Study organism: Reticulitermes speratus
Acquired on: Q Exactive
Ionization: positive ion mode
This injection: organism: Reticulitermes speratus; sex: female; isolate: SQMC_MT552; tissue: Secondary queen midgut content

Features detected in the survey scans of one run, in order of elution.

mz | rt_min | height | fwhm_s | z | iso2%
363.9674 | 47.45 | 3.1e4 | 99 | - | -
247.0936 | 47.45 | 2.3e4 | 38 | - | -
304.1925 | 47.48 | 2.6e4 | 33 | - | -
414.2697 | 47.53 | 3.6e4 | 35 | - | -
446.0068 | 47.57 | 2.3e4 | 23 | - | -
914.8181 | 47.60 | 1.0e5 | 24 | 1 | -
935.7472 | 47.60 | 3.5e4 | 15 | 1 | -
395.0714 | 47.63 | 2.7e4 | 33 | - | -
224.1857 | 47.66 | 6.5e4 | 1047 | - | -
318.9075 | 47.66 | 3.1e4 | 25 | - | -
845.7004 | 47.76 | 7.3e4 | 18 | 1 | -
260.1937 | 47.76 | 4.6e4 | 30 | - | -
269.0630 | 47.76 | 4.2e4 | 268 | - | -
350.3266 | 47.76 | 4.1e4 | 11 | - | -
597.8036 | 47.76 | 2.7e4 | 9 | - | -
304.2665 | 47.78 | 6.6e4 | 36 | - | -
331.0020 | 47.81 | 1.2e5 | 1113 | - | -
282.2215 | 47.81 | 1.1e5 | 1011 | - | -
943.7270 | 47.81 | 1.0e5 | 12 | - | -
289.2275 | 47.81 | 6.8e4 | 956 | - | -
482.4054 | 47.81 | 6.7e4 | 173 | - | -
251.1641 | 47.81 | 5.8e4 | 13 | - | -
371.3156 | 47.81 | 5.8e4 | 105 | - | -
468.3051 | 47.81 | 3.4e4 | 19 | - | -
265.1436 | 47.81 | 3.2e4 | 19 | - | -
533.3415 | 47.81 | 2.8e4 | 27 | - | -
227.1640 | 47.81 | 2.7e4 | 35 | - | -
423.7769 | 47.81 | 2.7e4 | 25 | - | -
832.2414 | 47.84 | 1.1e5 | 37 | - | -
489.8164 | 47.84 | 8.8e4 | 13 | - | -
438.3789 | 47.84 | 6.5e4 | 72 | - | -
342.2638 | 47.84 | 5.2e4 | 86 | - | -
251.1852 | 47.84 | 5.2e4 | 27 | - | -
328.0113 | 47.84 | 5.0e4 | 51 | - | -
304.1762 | 47.84 | 4.4e4 | 28 | - | -
285.2060 | 47.84 | 3.9e4 | 104 | - | -
237.1482 | 47.84 | 3.3e4 | 17 | - | -
452.3220 | 47.84 | 3.2e4 | 27 | - | -
302.1963 | 47.84 | 3.2e4 | 20 | - | -
252.1235 | 47.84 | 3.1e4 | 24 | - | -
254.2114 | 47.84 | 3.0e4 | 41 | - | -
328.2847 | 47.84 | 3.0e4 | 58 | - | -
229.2354 | 47.84 | 2.6e4 | 19 | - | -
225.9548 | 47.88 | 7.9e4 | 8 | - | -
761.2213 | 47.88 | 7.2e4 | 56 | - | -
343.2842 | 47.88 | 5.8e4 | 661 | - | -
982.7080 | 47.88 | 5.1e4 | 15 | - | -
1008.7255 | 47.88 | 5.0e4 | 15 | - | -
321.2060 | 47.88 | 4.7e4 | 13 | - | -
269.2473 | 47.88 | 4.2e4 | 31 | - | -
255.2317 | 47.88 | 4.1e4 | 34 | - | -
249.2061 | 47.88 | 4.1e4 | 46 | - | -
696.4393 | 47.88 | 3.5e4 | 15 | - | -
226.1590 | 47.88 | 3.4e4 | 60 | - | -
401.2622 | 47.88 | 3.1e4 | 38 | - | -
297.0823 | 47.88 | 3.1e4 | 29 | - | -
267.1590 | 47.88 | 3.0e4 | 36 | - | -
238.1880 | 47.88 | 2.7e4 | 23 | - | -
232.1543 | 47.88 | 2.5e4 | 25 | - | -
236.1129 | 47.88 | 2.4e4 | 154 | - | -
285.2211 | 47.88 | 2.2e4 | 25 | - | -
614.4841 | 47.91 | 6.1e4 | 239 | - | -
371.1676 | 47.91 | 4.7e4 | 47 | - | -
241.2162 | 47.91 | 3.8e4 | 42 | - | -
313.1433 | 47.91 | 3.4e4 | 43 | - | -
249.1848 | 47.91 | 3.0e4 | 84 | - | -
263.0913 | 47.98 | 2.7e4 | 140 | - | -
244.0604 | 47.98 | 2.2e4 | 12 | - | -
724.7185 | 48.02 | 2.8e4 | 10 | - | -
511.8300 | 48.02 | 2.6e4 | 17 | - | -
859.7154 | 48.05 | 3.5e4 | 18 | - | -
320.8695 | 48.05 | 2.9e4 | 80 | - | -
220.9345 | 48.08 | 2.6e4 | 50 | - | -
355.1056 | 48.08 | 2.2e4 | 75 | - | -
949.7635 | 48.11 | 5.9e4 | 15 | 1 | -
327.9043 | 48.11 | 3.0e4 | 13 | - | -
262.1651 | 48.11 | 2.3e4 | 47 | - | -
318.9074 | 48.11 | 2.1e4 | 60 | - | -
295.0035 | 48.15 | 4.1e4 | 124 | - | -
236.9083 | 48.15 | 2.1e4 | 61 | - | -
228.9785 | 48.17 | 2.9e4 | 88 | - | -
304.8954 | 48.17 | 2.9e4 | 39 | - | -
834.7912 | 48.20 | 3.8e4 | 10 | 1 | -
860.7194 | 48.20 | 2.3e4 | 14 | - | -
937.7629 | 48.23 | 7.2e4 | 13 | 1 | 30
921.7890 | 48.23 | 3.2e4 | 10 | 1 | -
738.7343 | 48.26 | 3.9e4 | 10 | 1 | -
304.2628 | 48.31 | 3.5e4 | 86 | - | -
457.2717 | 48.34 | 3.0e4 | 13 | - | -
860.8079 | 48.36 | 2.8e4 | 8 | 1 | -
403.0018 | 48.36 | 2.2e4 | 16 | - | -
593.5982 | 48.41 | 2.2e4 | 39 | - | -
225.1022 | 48.56 | 2.3e4 | 30 | - | -
304.2665 | 48.59 | 6.2e4 | 95 | - | -
287.0739 | 48.62 | 3.7e4 | 85 | - | -
933.8629 | 48.65 | 4.3e4 | 14 | - | -
873.7315 | 48.65 | 4.1e4 | 13 | - | -
605.5503 | 48.65 | 3.9e4 | 7 | - | -
494.2502 | 48.67 | 2.5e4 | 25 | - | -
421.1500 | 48.70 | 3.9e4 | 166 | - | -
860.8080 | 48.72 | 3.1e4 | 12 | 1 | -
537.5360 | 48.72 | 2.2e4 | 14 | - | -
951.7786 | 48.75 | 1.1e5 | 11 | 1 | 18
935.8055 | 48.75 | 4.1e4 | 16 | 1 | -
285.9691 | 48.79 | 3.6e4 | 75 | - | -
897.7887 | 48.82 | 2.6e4 | 11 | - | -
939.7787 | 48.86 | 8.6e4 | 11 | 1 | -
913.7627 | 48.86 | 8.2e4 | 9 | 1 | -
923.8061 | 48.86 | 4.0e4 | 9 | 1 | -
866.8174 | 48.86 | 3.4e4 | 29 | 1 | -
474.1357 | 48.88 | 2.2e4 | 78 | - | -
863.8262 | 49.02 | 2.7e4 | 9 | - | -
862.8229 | 49.02 | 2.7e4 | 13 | - | -
303.2171 | 49.08 | 2.3e4 | 288 | - | -
944.8656 | 49.14 | 3.8e4 | 9 | 1 | -
888.8391 | 49.17 | 7.6e4 | 8 | 1 | 18
593.5983 | 49.17 | 2.3e4 | 66 | - | -
927.7793 | 49.37 | 9.9e4 | 9 | 1 | 35
911.8052 | 49.37 | 2.8e4 | 10 | 1 | -
880.8343 | 49.39 | 5.6e4 | 15 | 1 | -
953.7943 | 49.39 | 5.0e4 | 13 | 1 | -
840.5697 | 49.42 | 4.6e4 | 12 | 1 | 46
937.8199 | 49.42 | 2.5e4 | 13 | - | -
304.1926 | 49.46 | 2.7e4 | 90 | - | -
894.8490 | 49.54 | 3.1e4 | 24 | - | -
920.8654 | 49.56 | 3.4e4 | 21 | 1 | -
304.3072 | 49.56 | 3.0e4 | 29 | - | -
265.1381 | 49.56 | 2.3e4 | 143 | - | -
535.8250 | 49.68 | 2.1e4 | 32 | - | -
890.8538 | 49.74 | 2.9e4 | 14 | - | -
914.5889 | 49.78 | 4.4e4 | 17 | 1 | 71
237.1120 | 49.78 | 3.0e4 | 43 | - | -
304.1910 | 49.97 | 3.8e4 | 15 | - | -
934.8810 | 50.03 | 6.6e4 | 13 | 1 | -
988.6072 | 50.03 | 2.4e4 | 18 | 1 | 51
304.3032 | 50.07 | 3.0e4 | 29 | - | -
908.8644 | 50.12 | 3.3e4 | 18 | 1 | -
960.8960 | 50.23 | 2.6e4 | 18 | - | -
922.8806 | 50.25 | 3.0e4 | 24 | - | -
304.3006 | 50.30 | 2.4e4 | 13 | - | -
948.8965 | 50.36 | 3.6e4 | 24 | 1 | -
287.2372 | 50.36 | 2.3e4 | 38 | - | -
848.7701 | 50.39 | 2.2e4 | 9 | - | -
936.8962 | 50.60 | 3.9e4 | 20 | 1 | 25
304.2300 | 50.70 | 7.0e4 | 690 | - | -
963.9153 | 50.70 | 3.1e4 | 10 | - | -
962.9115 | 50.70 | 2.9e4 | 27 | - | -
287.2048 | 50.70 | 2.2e4 | 30 | - | -
247.0937 | 50.75 | 3.6e4 | 299 | - | -
950.9110 | 50.86 | 3.9e4 | 16 | 1 | -
304.3075 | 50.86 | 2.9e4 | 21 | - | -
304.2664 | 50.88 | 6.9e4 | 181 | - | -
976.9272 | 50.91 | 2.2e4 | 23 | - | -
414.2695 | 50.94 | 3.5e4 | 205 | - | -
457.2714 | 50.94 | 2.1e4 | 12 | - | -
964.9278 | 51.16 | 2.9e4 | 25 | 1 | -
571.4611 | 51.16 | 2.7e4 | 85 | - | -
245.1747 | 51.30 | 4.2e4 | 334 | - | -
687.8778 | 51.71 | 2.7e4 | 39 | - | -
304.1898 | 51.71 | 2.5e4 | 46 | - | -
304.2629 | 51.73 | 3.8e4 | 38 | - | -
445.2883 | 51.78 | 2.5e4 | 28 | - | -
615.4872 | 51.78 | 2.3e4 | 104 | - | -
318.2275 | 51.82 | 2.3e4 | 158 | - | -
279.2318 | 51.82 | 2.1e4 | 91 | - | -
320.2067 | 51.89 | 2.4e4 | 147 | - | -
273.2060 | 51.91 | 2.5e4 | 354 | - | -
389.2689 | 52.01 | 2.1e4 | 50 | - | -
270.2791 | 52.06 | 3.2e4 | 216 | - | -
1040.7305 | 52.09 | 2.5e4 | 22 | 1 | -
537.5357 | 52.19 | 2.7e4 | 45 | - | -
349.2009 | 52.19 | 2.6e4 | 41 | - | -
372.1016 | 52.19 | 2.2e4 | 52 | - | -
527.4349 | 52.24 | 2.5e4 | 128 | - | -
304.1951 | 52.24 | 2.3e4 | 15 | - | -
327.0779 | 52.28 | 1.1e5 | 975 | - | -
304.2716 | 52.34 | 2.7e4 | 62 | - | -
252.9972 | 52.34 | 2.2e4 | 232 | - | -
287.2049 | 52.40 | 2.3e4 | 13 | - | -
446.1208 | 52.44 | 2.3e4 | 79 | - | -
356.2792 | 52.50 | 2.4e4 | 25 | - | -
416.1698 | 52.53 | 2.4e4 | 32 | - | -
235.1693 | 52.72 | 9.4e4 | 1038 | - | -
304.3072 | 52.75 | 3.0e4 | 40 | - | -
392.9938 | 52.75 | 2.2e4 | 170 | - | -
241.1424 | 52.79 | 2.2e4 | 145 | - | -
304.2336 | 52.85 | 5.2e4 | 338 | - | -
627.8203 | 52.85 | 2.2e4 | 29 | - | -
273.1849 | 52.88 | 4.9e4 | 554 | - | -
227.1277 | 52.91 | 2.2e4 | 121 | - | -
270.2143 | 52.97 | 2.8e4 | 469 | - | -
463.1969 | 53.00 | 2.4e4 | 91 | - | -
304.2717 | 53.07 | 2.3e4 | 14 | - | -
687.8777 | 53.10 | 4.5e4 | 12 | - | -
304.2627 | 53.10 | 3.5e4 | 33 | - | -
304.1930 | 53.10 | 2.6e4 | 96 | - | -
790.5889 | 53.14 | 2.6e4 | 50 | - | -
630.7706 | 53.16 | 3.4e4 | 12 | - | -
271.2267 | 53.23 | 3.7e4 | 229 | - | -
228.1958 | 53.26 | 1.2e5 | 856 | - | -
387.1359 | 53.26 | 2.3e4 | 107 | - | -
423.1057 | 53.26 | 2.2e4 | 24 | - | -
304.2717 | 53.40 | 2.9e4 | 107 | - | -
303.2170 | 53.40 | 2.4e4 | 77 | - | -
589.8954 | 53.43 | 2.3e4 | 8 | - | -
690.8284 | 53.46 | 2.3e4 | 48 | - | -
287.2048 | 53.46 | 2.2e4 | 15 | - | -
416.1694 | 53.49 | 2.2e4 | 14 | - | -
370.9816 | 53.49 | 2.2e4 | 238 | - | -
627.8203 | 53.49 | 2.2e4 | 8 | - | -
302.1962 | 53.56 | 2.2e4 | 83 | - | -
589.8952 | 53.72 | 2.2e4 | 12 | - | -
335.2215 | 53.86 | 2.3e4 | 32 | - | -
358.9954 | 53.88 | 2.5e4 | 104 | - | -
256.2634 | 53.96 | 6.8e4 | 506 | - | -
313.2736 | 53.99 | 2.4e4 | 531 | - | -
627.8200 | 54.06 | 2.9e4 | 38 | - | -
403.0017 | 54.06 | 2.2e4 | 118 | - | -
465.1445 | 54.06 | 2.1e4 | 89 | - | -
529.8578 | 54.10 | 2.2e4 | 44 | - | -
229.1434 | 54.15 | 2.7e4 | 239 | - | -
552.8744 | 54.15 | 2.3e4 | 46 | - | -
253.1798 | 54.21 | 6.3e4 | 1072 | - | -
226.1802 | 54.21 | 5.4e4 | 573 | - | -
255.1954 | 54.21 | 2.1e4 | 209 | - | -
289.1406 | 54.25 | 3.7e4 | 392 | - | -
237.1638 | 54.29 | 2.2e4 | 142 | - | -
422.2901 | 54.33 | 3.3e4 | 322 | - | -
361.9936 | 54.37 | 2.8e4 | 46 | - | -
351.9473 | 54.37 | 2.2e4 | 152 | - | -
589.8952 | 54.40 | 3.1e4 | 17 | - | -
512.8481 | 54.43 | 2.4e4 | 25 | - | -
282.2790 | 54.46 | 6.6e4 | 589 | - | -
285.2981 | 54.46 | 3.2e4 | 331 | - | -
230.1751 | 54.65 | 2.7e4 | 399 | - | -
260.1490 | 54.65 | 2.3e4 | 171 | - | -
244.1907 | 54.71 | 7.3e4 | 731 | 1 | -
336.1053 | 54.74 | 3.0e4 | 285 | - | -
266.1229 | 54.74 | 2.2e4 | 123 | - | -
481.0155 | 54.77 | 2.9e4 | 92 | - | -
335.9721 | 54.77 | 2.7e4 | 28 | - | -
245.0952 | 54.80 | 4.4e4 | 171 | - | -
416.1693 | 54.80 | 2.3e4 | 106 | - | -
304.1882 | 54.80 | 2.1e4 | 100 | - | -
367.9910 | 54.84 | 2.2e4 | 77 | - | -
420.3191 | 54.87 | 5.4e4 | 338 | - | -
330.0791 | 54.91 | 2.8e4 | 106 | - | -
379.0974 | 54.95 | 4.3e4 | 90 | - | -
292.1329 | 54.95 | 3.1e4 | 165 | - | -
304.1935 | 54.95 | 2.7e4 | 29 | - | -
687.8779 | 54.98 | 4.9e4 | 15 | - | -
431.2386 | 54.98 | 3.2e4 | 51 | - | -
489.0095 | 55.05 | 2.9e4 | 94 | - | -
386.2224 | 55.05 | 2.4e4 | 184 | - | -
255.1590 | 55.05 | 2.4e4 | 219 | - | -
306.2636 | 55.15 | 2.9e4 | 67 | - | -
251.0469 | 55.18 | 3.1e4 | 561 | - | -
690.8284 | 55.25 | 4.1e4 | 41 | - | -
265.2161 | 55.25 | 2.5e4 | 130 | - | -
309.8577 | 55.25 | 2.2e4 | 271 | - | -
277.9099 | 55.25 | 2.2e4 | 203 | - | -
339.3450 | 55.29 | 3.2e4 | 124 | - | -
384.0172 | 55.29 | 2.5e4 | 84 | - | -
483.4084 | 55.36 | 2.4e4 | 55 | - | -
657.9242 | 55.39 | 2.6e4 | 40 | - | -
485.0110 | 55.39 | 2.6e4 | 282 | - | -
385.3506 | 55.43 | 2.2e4 | 158 | - | -
304.3082 | 55.46 | 2.1e4 | 14 | - | -
350.3265 | 55.50 | 3.2e4 | 268 | - | -
289.2369 | 55.50 | 2.4e4 | 391 | - | -
396.1624 | 55.67 | 2.9e4 | 48 | - | -
354.8972 | 55.67 | 2.8e4 | 230 | - | -
269.1747 | 55.67 | 2.6e4 | 180 | - | -
335.2214 | 55.71 | 2.4e4 | 38 | - | -
395.0713 | 55.75 | 4.0e4 | 577 | - | -
344.0345 | 55.75 | 2.6e4 | 127 | - | -
328.0814 | 55.78 | 2.6e4 | 90 | - | -
403.0751 | 55.78 | 2.5e4 | 93 | - | -
687.8777 | 55.81 | 4.9e4 | 15 | - | -
382.1105 | 55.88 | 2.3e4 | 96 | - | -
251.9983 | 55.88 | 2.2e4 | 186 | - | -
239.2005 | 55.88 | 2.2e4 | 100 | - | -
274.2739 | 55.99 | 4.0e4 | 628 | - | -
576.9064 | 56.03 | 2.6e4 | 103 | - | -
612.0981 | 56.03 | 2.5e4 | 177 | - | -
284.2948 | 56.07 | 1.2e5 | 747 | - | -
338.3417 | 56.07 | 1.1e5 | 803 | - | -
687.2021 | 56.07 | 3.2e4 | 444 | - | -
680.4808 | 56.07 | 2.8e4 | 91 | - | -
304.1915 | 56.07 | 2.6e4 | 69 | - | -
387.9518 | 56.07 | 2.2e4 | 205 | - | -
630.7707 | 56.10 | 7.0e4 | 13 | - | -
687.8780 | 56.10 | 6.8e4 | 8 | - | -
281.1000 | 56.10 | 6.0e4 | 370 | - | -
262.0686 | 56.14 | 3.5e4 | 30 | - | -
505.2441 | 56.17 | 2.3e4 | 371 | - | -
353.9414 | 56.17 | 2.2e4 | 156 | - | -
570.4578 | 56.24 | 6.3e4 | 780 | 1 | -
304.2628 | 56.24 | 3.6e4 | 97 | - | -
304.2716 | 56.24 | 2.7e4 | 65 | - | -
362.0453 | 56.31 | 4.9e4 | 388 | - | -
387.9518 | 56.31 | 2.3e4 | 17 | - | -
514.0928 | 56.34 | 4.1e4 | 204 | - | -
312.0684 | 56.34 | 3.1e4 | 93 | - | -
275.0144 | 56.34 | 2.8e4 | 268 | - | -
732.8756 | 56.37 | 3.5e4 | 70 | - | -
589.8954 | 56.41 | 3.4e4 | 24 | - | -
552.8745 | 56.41 | 2.9e4 | 96 | - | -
378.2640 | 56.41 | 2.5e4 | 243 | - | -
398.0222 | 56.41 | 2.4e4 | 220 | - | -
258.2427 | 56.45 | 2.9e4 | 174 | - | -
416.1694 | 56.45 | 2.5e4 | 79 | - | -
494.8115 | 56.52 | 3.1e4 | 231 | - | -
500.0413 | 56.52 | 2.4e4 | 332 | - | -
483.4085 | 56.52 | 2.3e4 | 131 | - | -
329.1048 | 56.52 | 2.3e4 | 43 | - | -
601.9134 | 56.56 | 2.4e4 | 20 | - | -
385.2197 | 56.63 | 8.8e4 | 727 | - | -
304.1947 | 56.63 | 2.8e4 | 32 | - | -
354.9328 | 56.63 | 2.6e4 | 372 | - | -
483.0153 | 56.66 | 4.6e4 | 397 | - | -
627.8198 | 56.66 | 3.6e4 | 15 | - | -
379.9795 | 56.66 | 2.9e4 | 132 | - | -
302.2330 | 56.66 | 2.1e4 | 46 | - | -
382.0219 | 56.70 | 4.9e4 | 291 | - | -
363.9940 | 56.74 | 3.5e4 | 20 | - | -
232.0060 | 56.77 | 2.6e4 | 215 | - | -
349.9979 | 56.77 | 2.5e4 | 92 | - | -
286.2012 | 56.77 | 2.4e4 | 65 | - | -
659.5140 | 56.77 | 2.3e4 | 259 | - | -
355.1180 | 56.81 | 3.7e4 | 306 | - | -
230.2479 | 56.81 | 3.7e4 | 20 | - | -
325.2920 | 56.81 | 3.4e4 | 336 | - | -
237.1485 | 56.81 | 2.3e4 | 264 | - | -
374.3265 | 56.81 | 2.2e4 | 93 | - | -
515.8464 | 56.84 | 3.7e4 | 57 | - | -
250.1186 | 56.84 | 2.6e4 | 537 | - | -
295.9566 | 56.89 | 2.8e4 | 77 | - | -
346.0318 | 56.89 | 2.6e4 | 275 | - | -
304.1877 | 56.92 | 2.6e4 | 31 | - | -
253.0339 | 56.96 | 4.3e4 | 326 | - | -
335.0846 | 56.96 | 4.0e4 | 61 | - | -
304.2665 | 56.99 | 6.7e4 | 237 | - | -
687.8774 | 56.99 | 6.1e4 | 11 | - | -
272.0650 | 56.99 | 4.3e4 | 435 | - | -
644.8223 | 56.99 | 3.1e4 | 72 | - | -
509.8499 | 56.99 | 2.3e4 | 39 | - | -
513.0902 | 57.03 | 1.2e5 | 354 | - | -
304.3023 | 57.03 | 2.8e4 | 30 | - | -
349.2009 | 57.03 | 2.2e4 | 108 | - | -
252.9973 | 57.13 | 2.3e4 | 191 | - | -
834.6150 | 57.13 | 2.2e4 | 11 | - | -
416.1790 | 57.17 | 2.4e4 | 114 | - | -
906.2609 | 57.17 | 2.1e4 | 17 | - | -
304.1930 | 57.21 | 3.2e4 | 68 | - | -
318.1911 | 57.25 | 2.4e4 | 83 | - | -
590.9271 | 57.28 | 7.3e4 | 154 | - | -
391.0705 | 57.28 | 6.0e4 | 76 | - | -
368.9852 | 57.28 | 5.7e4 | 227 | - | -
512.8487 | 57.28 | 3.0e4 | 86 | - | -
527.4351 | 57.28 | 2.7e4 | 96 | - | -
582.8321 | 57.28 | 2.1e4 | 118 | - | -
364.9863 | 57.32 | 8.8e4 | 401 | - | -
541.9466 | 57.32 | 7.0e4 | 215 | - | -
239.1641 | 57.32 | 2.9e4 | 58 | - | -
626.7768 | 57.32 | 2.1e4 | 69 | - | -
304.2716 | 57.36 | 2.6e4 | 25 | - | -
272.1857 | 57.36 | 2.3e4 | 155 | - | -
443.0946 | 57.39 | 2.4e4 | 373 | - | -
239.1277 | 57.39 | 2.1e4 | 86 | - | -
408.0510 | 57.43 | 5.0e4 | 358 | - | -
259.0706 | 57.43 | 2.8e4 | 172 | - | -
241.1798 | 57.43 | 2.7e4 | 107 | - | -
499.0373 | 57.51 | 6.7e4 | 336 | - | -
378.0194 | 57.55 | 1.0e5 | 285 | - | -
541.9114 | 57.55 | 2.8e4 | 159 | - | -
366.2273 | 57.55 | 2.3e4 | 44 | - | -
455.9967 | 57.58 | 2.4e4 | 127 | - | -
406.9727 | 57.58 | 2.2e4 | 163 | - | -
347.9934 | 57.62 | 3.8e4 | 238 | - | -
283.2630 | 57.62 | 2.7e4 | 308 | - | -
382.1105 | 57.66 | 2.7e4 | 130 | - | -
583.9941 | 57.70 | 4.1e4 | 144 | - | -
536.9942 | 57.70 | 3.4e4 | 130 | - | -
236.1725 | 57.70 | 2.5e4 | 127 | - | -
412.1778 | 57.81 | 5.5e4 | 259 | - | -
251.1493 | 57.85 | 6.6e4 | 719 | - | -
363.9674 | 57.85 | 6.3e4 | 326 | - | -
498.0439 | 57.85 | 3.8e4 | 234 | - | -
311.9302 | 57.85 | 3.7e4 | 287 | - | -
304.1877 | 57.85 | 2.9e4 | 35 | - | -
428.0485 | 57.85 | 2.7e4 | 135 | - | -
482.8963 | 57.89 | 3.6e4 | 50 | - | -
527.8595 | 57.89 | 2.6e4 | 154 | - | -
270.0680 | 57.93 | 1.1e5 | 481 | - | -
263.0506 | 57.93 | 3.4e4 | 114 | - | -
421.0248 | 57.93 | 3.1e4 | 147 | - | -
663.4541 | 57.93 | 2.5e4 | 76 | - | -
297.2422 | 57.93 | 2.2e4 | 46 | - | -
274.1589 | 57.93 | 2.2e4 | 98 | - | -
